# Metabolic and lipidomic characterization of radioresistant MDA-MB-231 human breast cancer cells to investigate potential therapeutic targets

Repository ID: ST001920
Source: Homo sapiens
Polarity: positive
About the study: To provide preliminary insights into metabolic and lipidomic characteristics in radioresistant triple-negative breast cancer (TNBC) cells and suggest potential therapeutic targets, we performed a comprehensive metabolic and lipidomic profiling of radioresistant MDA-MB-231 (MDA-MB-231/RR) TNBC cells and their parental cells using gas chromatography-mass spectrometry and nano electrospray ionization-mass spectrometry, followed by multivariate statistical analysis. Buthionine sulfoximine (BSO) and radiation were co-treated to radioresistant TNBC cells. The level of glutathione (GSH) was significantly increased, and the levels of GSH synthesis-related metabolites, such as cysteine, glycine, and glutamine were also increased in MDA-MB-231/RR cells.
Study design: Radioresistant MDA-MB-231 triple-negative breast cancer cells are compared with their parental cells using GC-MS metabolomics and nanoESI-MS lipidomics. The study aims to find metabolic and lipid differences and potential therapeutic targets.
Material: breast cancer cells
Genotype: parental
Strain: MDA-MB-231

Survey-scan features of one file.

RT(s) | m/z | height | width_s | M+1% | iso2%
54 | 684.1 | 1.9e4 | 8 | - | -
54 | 784.3 | 3.5e4 | 2 | - | -
54 | 812.5 | 2.2e4 | 5 | 66 | -
54 | 1038.5 | 2.1e4 | 5 | - | -
54 | 676.8 | 2.1e4 | 4 | - | -
54 | 831.7 | 2.0e4 | 7 | - | -
54 | 836.3 | 1.9e4 | 1 | - | -
54 | 685.2 | 1.9e4 | 4 | - | -
54 | 1033.2 | 1.8e4 | 6 | - | -
54 | 1155.6 | 1.8e4 | 2 | - | -
54 | 533.1 | 1.8e4 | 4 | - | -
54 | 730.9 | 1.7e4 | 1 | - | -
54 | 837.3 | 1.7e4 | 2 | - | -
54 | 597.0 | 1.6e4 | 0 | - | -
54 | 578.4 | 3.5e4 | 2 | - | -
54 | 595.3 | 3.0e4 | 4 | - | -
54 | 808.7 | 2.8e4 | 6 | - | -
54 | 768.6 | 2.3e4 | 5 | - | -
54 | 774.5 | 2.2e4 | 5 | - | -
54 | 577.2 | 2.0e4 | 5 | - | -
54 | 945.0 | 1.9e4 | 5 | 75 | -
54 | 562.5 | 1.8e4 | 1 | - | -
54 | 1036.5 | 3.0e4 | 8 | - | -
54 | 816.3 | 2.5e4 | 6 | - | -
54 | 1041.8 | 2.2e4 | 2 | - | -
54 | 816.8 | 2.9e4 | 8 | - | -
54 | 719.9 | 2.6e4 | 3 | - | -
54 | 811.6 | 2.1e4 | 6 | - | -
54 | 531.8 | 2.0e4 | 1 | - | -
54 | 794.5 | 1.9e4 | 5 | - | -
54 | 771.6 | 1.9e4 | 6 | - | -
54 | 827.0 | 1.9e4 | 1 | - | -
54 | 828.6 | 1.7e4 | 4 | 69 | -
54 | 611.1 | 2.9e4 | 2 | - | -
54 | 809.4 | 2.2e4 | 9 | - | -
54 | 522.4 | 1.9e4 | 8 | - | -
54 | 627.8 | 1.8e4 | 3 | - | -
54 | 799.7 | 2.4e4 | 8 | - | -
54 | 1169.3 | 2.1e4 | 7 | - | -
54 | 1043.5 | 2.0e4 | 2 | - | -
